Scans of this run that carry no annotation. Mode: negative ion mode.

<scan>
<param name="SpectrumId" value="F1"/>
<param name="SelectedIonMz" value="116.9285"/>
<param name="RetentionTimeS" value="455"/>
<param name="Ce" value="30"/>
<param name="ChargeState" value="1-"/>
<masses>73.029 99.926 116.928</masses>
<heights>1.02 2.10 100.00</heights>
</scan>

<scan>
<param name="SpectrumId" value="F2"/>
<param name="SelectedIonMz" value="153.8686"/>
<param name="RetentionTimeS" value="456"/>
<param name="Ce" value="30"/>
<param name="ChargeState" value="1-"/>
<masses>42.066 42.993 47.019 55.003 63.019 82.030 112.040 153.869</masses>
<heights>1.40 1.43 1.23 1.30 1.33 2.24 3.42 100.00</heights>
</scan>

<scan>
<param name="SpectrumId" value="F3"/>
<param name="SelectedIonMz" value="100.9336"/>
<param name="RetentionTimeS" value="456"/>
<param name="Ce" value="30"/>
<masses>57.034 59.014 73.029 100.934</masses>
<heights>1.55 2.14 6.20 100.00</heights>
</scan>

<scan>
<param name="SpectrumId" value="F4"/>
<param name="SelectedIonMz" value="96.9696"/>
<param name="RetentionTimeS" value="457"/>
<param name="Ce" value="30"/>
<masses>78.959 96.969</masses>
<heights>90.65 100.00</heights>
</scan>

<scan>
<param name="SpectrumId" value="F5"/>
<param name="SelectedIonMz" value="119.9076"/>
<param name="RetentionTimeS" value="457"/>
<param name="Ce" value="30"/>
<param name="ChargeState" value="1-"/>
<masses>41.969 59.014 60.017 61.988 119.908</masses>
<heights>2.12 9.88 2.99 4.61 100.00</heights>
</scan>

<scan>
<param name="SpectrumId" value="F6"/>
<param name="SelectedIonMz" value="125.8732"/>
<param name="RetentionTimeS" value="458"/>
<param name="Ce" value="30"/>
<masses>41.999 48.046 125.873</masses>
<heights>1.33 1.12 100.00</heights>
</scan>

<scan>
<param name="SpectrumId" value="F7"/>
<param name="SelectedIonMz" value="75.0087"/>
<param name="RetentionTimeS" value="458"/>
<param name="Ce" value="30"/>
<masses>72.993 75.009</masses>
<heights>1.62 100.00</heights>
</scan>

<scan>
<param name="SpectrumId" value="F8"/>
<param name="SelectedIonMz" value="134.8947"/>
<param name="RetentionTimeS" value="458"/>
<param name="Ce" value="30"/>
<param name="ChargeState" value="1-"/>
<masses>91.912 92.025 99.926 134.895</masses>
<heights>3.99 0.79 1.05 100.00</heights>
</scan>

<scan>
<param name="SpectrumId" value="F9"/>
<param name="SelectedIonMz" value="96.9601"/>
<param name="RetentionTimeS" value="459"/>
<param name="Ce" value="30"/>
<masses>78.959 96.960</masses>
<heights>80.91 100.00</heights>
</scan>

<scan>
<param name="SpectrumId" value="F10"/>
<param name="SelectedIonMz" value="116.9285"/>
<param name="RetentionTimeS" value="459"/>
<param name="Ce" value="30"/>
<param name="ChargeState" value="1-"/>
<masses>73.029 99.926 116.928</masses>
<heights>1.89 2.11 100.00</heights>
</scan>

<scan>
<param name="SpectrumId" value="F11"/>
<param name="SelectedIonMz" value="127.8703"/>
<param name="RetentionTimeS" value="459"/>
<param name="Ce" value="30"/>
<masses>41.998 83.952 84.046 85.030 127.870</masses>
<heights>4.57 3.93 1.93 2.36 100.00</heights>
</scan>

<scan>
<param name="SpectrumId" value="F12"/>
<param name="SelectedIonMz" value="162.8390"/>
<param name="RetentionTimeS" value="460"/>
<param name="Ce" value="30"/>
<masses>43.026 59.014 60.017 73.029 91.055 118.993 119.050 119.907 125.873 127.870 162.839</masses>
<heights>1.67 5.68 1.70 4.20 5.39 4.65 3.28 5.12 5.46 6.08 100.00</heights>
</scan>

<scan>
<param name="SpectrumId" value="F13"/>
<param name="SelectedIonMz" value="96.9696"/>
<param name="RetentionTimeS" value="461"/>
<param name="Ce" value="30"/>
<masses>78.959 96.969</masses>
<heights>87.64 100.00</heights>
</scan>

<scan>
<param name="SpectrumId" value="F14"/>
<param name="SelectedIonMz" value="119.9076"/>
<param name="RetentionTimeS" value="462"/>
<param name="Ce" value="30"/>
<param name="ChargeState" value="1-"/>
<masses>53.682 59.014 119.908</masses>
<heights>3.53 9.23 100.00</heights>
</scan>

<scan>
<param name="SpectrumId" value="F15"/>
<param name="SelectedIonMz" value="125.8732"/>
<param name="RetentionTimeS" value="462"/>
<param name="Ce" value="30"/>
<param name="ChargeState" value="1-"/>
<masses>42.027 125.873</masses>
<heights>0.83 100.00</heights>
</scan>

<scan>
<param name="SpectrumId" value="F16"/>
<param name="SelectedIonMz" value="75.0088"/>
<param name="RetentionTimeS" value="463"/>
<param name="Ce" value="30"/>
<masses>72.993 75.009</masses>
<heights>2.01 100.00</heights>
</scan>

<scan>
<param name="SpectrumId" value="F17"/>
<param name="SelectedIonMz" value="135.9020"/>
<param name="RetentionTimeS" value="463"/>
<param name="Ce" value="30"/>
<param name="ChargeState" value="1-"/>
<masses>91.912 92.905 92.920 99.926</masses>
<heights>100.00 5.43 5.10 5.18</heights>
</scan>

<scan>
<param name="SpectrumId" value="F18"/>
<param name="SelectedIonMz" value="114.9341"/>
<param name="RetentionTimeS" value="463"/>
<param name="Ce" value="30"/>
<masses>41.998 59.014 71.014 71.050 97.931 114.934</masses>
<heights>0.91 2.33 1.59 1.19 2.64 100.00</heights>
</scan>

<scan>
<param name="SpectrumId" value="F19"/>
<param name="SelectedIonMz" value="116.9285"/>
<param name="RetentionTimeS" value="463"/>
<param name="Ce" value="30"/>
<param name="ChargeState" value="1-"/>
<masses>73.029 99.926 116.928</masses>
<heights>2.51 2.02 100.00</heights>
</scan>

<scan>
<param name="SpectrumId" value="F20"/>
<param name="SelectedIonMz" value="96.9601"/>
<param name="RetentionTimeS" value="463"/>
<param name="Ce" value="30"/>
<masses>78.959 96.960</masses>
<heights>63.48 100.00</heights>
</scan>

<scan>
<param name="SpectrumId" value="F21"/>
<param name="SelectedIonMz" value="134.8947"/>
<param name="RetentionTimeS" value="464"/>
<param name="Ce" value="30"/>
<masses>91.912 134.895</masses>
<heights>11.58 100.00</heights>
</scan>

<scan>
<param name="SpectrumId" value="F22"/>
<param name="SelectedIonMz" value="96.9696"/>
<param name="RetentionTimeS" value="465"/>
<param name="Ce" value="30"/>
<masses>78.959 96.970</masses>
<heights>90.27 100.00</heights>
</scan>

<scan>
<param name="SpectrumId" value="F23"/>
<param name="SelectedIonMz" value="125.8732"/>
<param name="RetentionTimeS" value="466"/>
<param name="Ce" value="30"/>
<masses>125.024 125.873 126.020 126.030</masses>
<heights>4.78 100.00 2.99 1.80</heights>
</scan>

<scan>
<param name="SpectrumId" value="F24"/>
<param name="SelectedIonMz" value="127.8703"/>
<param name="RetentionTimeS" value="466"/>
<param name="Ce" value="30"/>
<masses>41.058 41.998 83.050 83.952 85.030 100.098 127.870</masses>
<heights>1.04 3.22 1.62 1.91 2.68 1.21 100.00</heights>
</scan>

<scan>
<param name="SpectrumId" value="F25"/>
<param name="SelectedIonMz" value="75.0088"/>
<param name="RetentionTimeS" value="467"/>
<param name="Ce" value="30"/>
<masses>72.993 75.009</masses>
<heights>1.72 100.00</heights>
</scan>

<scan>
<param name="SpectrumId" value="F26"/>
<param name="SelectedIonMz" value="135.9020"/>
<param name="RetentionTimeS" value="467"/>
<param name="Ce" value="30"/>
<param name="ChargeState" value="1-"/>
<masses>91.912 92.905 92.920 135.904</masses>
<heights>100.00 5.91 3.63 5.08</heights>
</scan>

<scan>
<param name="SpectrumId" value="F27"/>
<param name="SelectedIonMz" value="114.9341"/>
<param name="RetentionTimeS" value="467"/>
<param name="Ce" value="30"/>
<masses>41.998 59.014 71.014 71.050 97.931 114.934</masses>
<heights>1.15 2.16 2.31 2.28 2.47 100.00</heights>
</scan>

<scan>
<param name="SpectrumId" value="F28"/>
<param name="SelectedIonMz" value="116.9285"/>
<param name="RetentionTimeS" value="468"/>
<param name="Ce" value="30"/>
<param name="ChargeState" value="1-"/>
<masses>73.029 99.926 116.928</masses>
<heights>3.00 1.99 100.00</heights>
</scan>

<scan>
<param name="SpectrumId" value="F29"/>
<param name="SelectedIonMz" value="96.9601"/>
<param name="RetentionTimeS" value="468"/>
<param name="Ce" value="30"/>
<masses>78.959 96.960</masses>
<heights>44.63 100.00</heights>
</scan>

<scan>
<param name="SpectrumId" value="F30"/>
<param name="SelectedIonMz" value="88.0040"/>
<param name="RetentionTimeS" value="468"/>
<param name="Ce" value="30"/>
<masses>43.019 71.014 76.010 88.004</masses>
<heights>64.11 8.97 7.71 100.00</heights>
</scan>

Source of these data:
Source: Lacticaseibacillus casei
MS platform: Thermo Orbitrap Exploris 120
Study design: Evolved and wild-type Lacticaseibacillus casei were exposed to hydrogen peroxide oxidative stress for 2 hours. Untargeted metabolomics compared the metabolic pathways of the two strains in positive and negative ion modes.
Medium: MRS
Genotype: wild type
Material: bacterial cells
Treatment: hydrogen peroxide oxidative stress
Method: negative ion mode, reversed phase
Dose: 1.5 mM
Time: 2 hours
Title: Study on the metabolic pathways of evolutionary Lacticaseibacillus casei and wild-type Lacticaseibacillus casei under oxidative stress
